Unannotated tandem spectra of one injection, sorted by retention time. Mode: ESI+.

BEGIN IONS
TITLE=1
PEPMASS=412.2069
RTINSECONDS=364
119.055 99
141.074 158
143.119 290
145.158 122
157.123 92
166.151 99
167.147 79
185.164 187
187.116 117
199.028 73
205.084 79
207.991 72
211.157 114
221.091 80
223.082 206
239.178 78
251.141 70
261.803 103
267.122 379
280.070 94
285.122 116
367.146 70
379.238 72
380.192 136
381.178 68
382.216 74
384.084 101
390.450 102
392.242 285
393.383 147
394.247 442
394.933 69
395.242 76
396.293 495
397.276 413
410.245 999
END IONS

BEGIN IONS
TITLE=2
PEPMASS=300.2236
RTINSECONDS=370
240.058 57
241.052 303
242.035 130
256.057 54
257.022 48
271.027 999
272.052 293
283.030 408
END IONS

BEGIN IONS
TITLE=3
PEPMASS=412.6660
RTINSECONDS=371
173.103 67
206.134 46
267.119 155
394.298 132
395.300 123
396.280 186
397.273 400
398.254 74
410.272 999
END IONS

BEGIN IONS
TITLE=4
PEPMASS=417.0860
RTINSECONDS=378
145.095 75
147.088 78
159.084 81
183.072 67
187.192 108
207.177 69
233.012 82
253.156 802
254.272 66
262.134 130
270.057 300
270.996 95
271.202 77
280.959 171
309.057 77
310.084 74
316.214 195
339.160 135
355.063 104
360.098 999
361.098 204
369.064 84
370.160 430
371.308 86
376.152 69
379.057 93
388.430 121
389.209 72
396.210 71
397.059 121
397.327 81
398.302 430
398.790 69
399.095 319
400.023 69
415.310 352
END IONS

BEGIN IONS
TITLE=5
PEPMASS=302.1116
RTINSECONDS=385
212.987 64
239.924 44
241.000 141
242.028 108
243.026 58
256.079 46
258.018 999
259.031 79
264.025 64
265.050 72
271.037 646
272.008 406
272.959 67
276.053 41
279.339 42
282.017 93
283.050 146
284.056 183
285.212 60
285.814 45
299.711 41
END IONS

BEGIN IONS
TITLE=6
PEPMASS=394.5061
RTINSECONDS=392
128.942 136
132.151 125
133.159 108
143.163 119
145.084 123
149.897 119
171.126 168
173.119 557
177.084 107
178.985 109
183.107 183
185.203 108
193.014 213
205.100 129
206.917 165
209.139 285
213.115 129
220.084 119
223.150 195
224.140 101
225.159 131
227.030 127
235.013 108
247.084 122
248.994 101
252.226 139
253.082 126
267.097 999
268.166 104
338.178 106
364.225 326
365.224 144
376.187 145
378.292 378
379.279 883
392.229 404
END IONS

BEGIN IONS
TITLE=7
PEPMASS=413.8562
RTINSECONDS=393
121.057 72
145.015 101
152.022 60
155.043 82
161.092 103
169.170 56
173.087 112
179.146 82
233.089 108
251.207 86
257.107 77
259.834 82
267.178 177
269.062 152
301.107 55
335.053 65
342.271 102
343.835 93
350.273 58
368.118 189
371.002 55
371.389 68
377.204 180
379.013 72
382.199 150
383.206 69
393.872 70
394.118 188
394.303 125
395.147 166
395.317 94
396.276 999
397.234 823
398.289 103
404.871 137
412.282 873
END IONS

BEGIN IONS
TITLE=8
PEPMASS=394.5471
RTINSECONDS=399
126.163 193
145.142 156
149.098 121
150.113 718
152.128 289
162.114 217
164.166 725
165.102 208
166.125 497
169.138 134
171.106 128
173.073 376
175.098 133
178.167 148
185.128 125
187.095 142
204.172 143
209.198 186
211.066 129
251.192 149
267.132 308
268.140 145
269.166 192
324.256 140
350.187 192
351.165 137
352.279 178
364.156 201
366.246 216
375.163 304
377.098 139
378.250 278
379.288 817
380.279 383
381.311 999
392.321 154
END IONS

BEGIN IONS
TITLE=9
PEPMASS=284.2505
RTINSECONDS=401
108.873 96
124.929 64
150.089 265
151.072 97
163.207 95
172.056 64
177.180 91
180.101 147
182.073 94
201.213 95
212.947 98
213.087 82
223.079 168
226.038 853
227.016 127
239.115 66
247.279 569
254.852 102
255.033 79
265.235 999
265.989 107
282.745 128
END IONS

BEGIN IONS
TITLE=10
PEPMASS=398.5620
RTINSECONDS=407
126.115 49
128.022 215
132.972 336
142.053 91
150.022 84
157.083 556
159.072 327
160.928 171
171.099 354
187.147 78
199.116 149
204.147 110
205.116 76
211.928 230
225.081 128
253.155 507
254.225 208
271.083 111
327.260 311
328.332 83
339.334 78
341.209 104
342.242 121
380.240 46
382.236 111
383.368 999
END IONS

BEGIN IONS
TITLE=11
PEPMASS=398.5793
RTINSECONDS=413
121.140 118
128.112 94
131.067 77
141.112 110
142.033 71
143.103 82
145.180 141
155.175 74
157.092 297
158.052 71
159.152 194
161.089 110
164.159 81
171.071 98
173.061 110
185.144 88
187.078 77
197.194 214
199.034 90
203.022 70
224.107 124
233.095 110
253.158 250
260.115 88
283.959 77
310.118 83
327.234 457
328.330 172
337.209 107
342.386 72
368.179 113
380.346 198
381.184 91
382.329 242
383.180 387
396.297 999
END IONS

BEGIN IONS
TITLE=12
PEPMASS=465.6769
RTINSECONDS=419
242.038 223
243.006 47
244.044 104
254.050 228
255.050 43
256.010 88
310.077 51
446.203 834
447.178 308
448.156 999
449.190 284
END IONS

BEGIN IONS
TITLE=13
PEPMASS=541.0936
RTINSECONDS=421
317.064 176
381.321 193
383.073 234
428.203 187
430.231 185
439.270 167
440.067 303
440.329 999
441.144 239
449.974 216
457.964 186
461.087 208
463.125 170
468.018 254
477.083 279
477.929 197
479.017 218
482.139 179
483.146 192
492.003 194
495.017 329
495.821 260
496.081 367
508.932 197
512.182 169
513.897 227
516.919 241
518.505 172
519.294 172
521.177 271
521.997 759
522.204 385
522.946 795
524.163 637
525.230 366
531.272 168
END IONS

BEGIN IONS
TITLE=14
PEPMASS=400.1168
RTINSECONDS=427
126.152 70
129.092 60
130.953 73
147.190 57
149.053 40
157.169 63
159.075 83
161.166 167
173.058 65
174.208 62
198.095 41
201.196 45
203.151 85
246.053 42
255.162 172
268.114 72
307.117 51
322.234 46
329.053 42
340.962 54
353.180 43
365.119 46
372.336 51
373.987 110
380.142 42
381.100 114
382.213 124
383.107 197
398.321 999
END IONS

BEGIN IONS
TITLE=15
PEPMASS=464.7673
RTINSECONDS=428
198.989 47
242.019 620
243.994 121
270.044 60
308.063 52
326.065 215
327.031 51
328.109 61
430.178 96
446.180 165
447.133 73
448.163 999
END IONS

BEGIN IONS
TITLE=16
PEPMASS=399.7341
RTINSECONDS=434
119.042 431
126.157 521
161.081 648
162.161 268
173.079 203
175.116 243
189.053 181
191.200 309
196.241 240
197.175 262
198.084 592
211.265 329
213.077 196
213.263 234
236.938 182
242.959 296
251.149 179
253.135 473
254.184 412
255.109 191
259.126 189
271.223 999
285.115 256
296.978 284
311.928 175
314.085 173
328.084 371
336.993 191
353.088 236
357.056 420
374.085 200
380.053 336
381.177 254
382.218 391
383.183 373
396.709 257
END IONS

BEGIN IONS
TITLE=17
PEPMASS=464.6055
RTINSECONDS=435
242.023 553
243.020 111
244.005 261
254.095 61
308.100 128
309.056 215
310.080 289
311.093 119
326.127 126
327.995 50
363.084 117
364.075 167
381.146 57
382.096 49
383.096 63
417.115 57
428.216 76
430.230 77
433.156 106
445.120 487
446.187 399
447.137 263
448.180 999
END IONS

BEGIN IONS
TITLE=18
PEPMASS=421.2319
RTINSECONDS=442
170.990 54
198.980 399
200.006 57
201.018 56
201.954 94
239.030 59
241.056 173
257.076 47
265.076 67
266.991 133
268.061 47
268.992 132
277.041 47
281.138 44
282.091 64
283.035 54
284.029 48
285.057 57
335.123 49
342.243 49
345.212 54
347.091 83
349.108 51
373.052 64
375.193 98
376.216 61
385.115 307
386.115 99
387.258 47
391.096 68
393.128 118
401.119 99
402.291 168
403.121 999
404.089 200
405.176 44
END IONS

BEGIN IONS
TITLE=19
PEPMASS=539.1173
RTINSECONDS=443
255.056 102
270.064 999
271.045 165
END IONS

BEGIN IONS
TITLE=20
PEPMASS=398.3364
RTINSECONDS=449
145.084 238
151.083 170
152.137 275
156.996 186
161.115 249
164.188 197
171.100 170
189.057 275
228.909 250
237.084 164
245.242 176
247.097 580
251.991 151
253.213 236
259.084 185
271.092 219
287.084 277
310.057 380
351.020 259
352.084 222
366.304 172
375.004 231
375.277 156
378.236 253
378.830 211
379.137 512
380.032 257
381.143 929
382.308 256
385.952 167
388.175 154
388.928 377
391.366 250
394.868 201
395.894 311
396.301 999
END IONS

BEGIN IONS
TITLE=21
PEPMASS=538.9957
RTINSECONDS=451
270.033 999
271.068 191
295.974 207
312.072 139
331.087 227
332.067 189
349.047 171
457.982 304
458.157 140
458.971 452
460.127 164
461.077 558
476.196 234
477.034 190
479.140 145
480.947 151
491.040 314
491.984 680
493.066 278
494.006 287
497.022 237
498.913 191
501.178 189
503.052 219
505.195 176
510.045 145
511.047 215
511.488 213
512.680 194
513.068 135
515.931 168
519.188 663
520.225 459
521.055 599
522.111 448
523.176 268
END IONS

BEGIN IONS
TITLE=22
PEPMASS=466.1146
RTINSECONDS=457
211.020 78
230.049 63
242.040 999
242.977 134
244.008 351
245.097 56
254.060 62
256.017 56
270.057 95
296.051 44
308.047 107
309.002 59
310.063 58
326.080 415
327.175 82
328.084 102
329.046 42
419.193 62
420.079 68
429.193 53
430.128 168
433.191 61
446.171 478
447.122 314
447.257 63
448.196 655
449.180 276
450.237 78
END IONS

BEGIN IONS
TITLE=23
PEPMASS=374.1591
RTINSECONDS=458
165.045 218
191.148 46
269.128 42
274.075 999
275.113 55
287.125 156
318.059 981
319.058 46
328.202 51
355.160 285
END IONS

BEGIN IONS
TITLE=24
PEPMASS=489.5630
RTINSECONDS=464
232.954 999
233.937 151
234.950 239
245.047 58
247.057 731
418.073 45
439.105 43
472.007 79
END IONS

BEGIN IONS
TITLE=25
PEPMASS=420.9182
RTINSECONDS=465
165.082 80
181.148 76
198.966 160
202.001 365
209.146 53
213.025 47
221.119 44
237.071 49
239.019 426
240.006 79
241.035 197
257.004 59
265.083 67
291.072 44
319.058 122
321.104 43
332.997 67
347.089 105
373.171 85
375.188 57
383.173 68
385.108 92
392.013 42
393.137 93
394.101 91
401.084 999
402.112 331
403.100 575
404.109 73
END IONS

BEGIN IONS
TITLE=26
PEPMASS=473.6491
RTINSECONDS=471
231.075 117
232.940 999
233.956 112
234.951 246
END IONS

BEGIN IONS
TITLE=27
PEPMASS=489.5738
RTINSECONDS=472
232.945 999
233.962 87
234.974 263
247.082 254
248.163 57
442.066 45
445.061 42
469.123 41
470.120 110
471.123 69
471.985 42
473.126 40
END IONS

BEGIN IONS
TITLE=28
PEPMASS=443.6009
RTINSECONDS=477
220.979 219
223.046 128
253.116 42
265.022 54
283.055 90
295.104 53
308.942 71
342.114 43
349.053 42
359.087 999
361.020 208
369.178 60
373.147 68
389.094 82
406.060 109
406.774 88
407.148 585
407.672 43
408.212 260
409.168 216
424.253 143
425.237 380
425.710 75
426.164 80
426.394 43
427.140 126
END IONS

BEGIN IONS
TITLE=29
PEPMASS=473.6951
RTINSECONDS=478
231.091 357
232.959 999
233.936 91
234.961 245
END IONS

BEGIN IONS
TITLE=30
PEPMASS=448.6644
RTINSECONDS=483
242.018 999
243.013 121
244.036 235
310.096 69
430.150 434
431.176 115
432.151 132
END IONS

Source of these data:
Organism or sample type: Fungi
Mass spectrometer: amaZon X
Preparation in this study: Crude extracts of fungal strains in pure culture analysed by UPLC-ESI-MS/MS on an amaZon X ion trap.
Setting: root endosphere isolate
Material: crude extract of pure fungal culture
Method: UPLC-ESI-MS/MS, amaZon X
Project: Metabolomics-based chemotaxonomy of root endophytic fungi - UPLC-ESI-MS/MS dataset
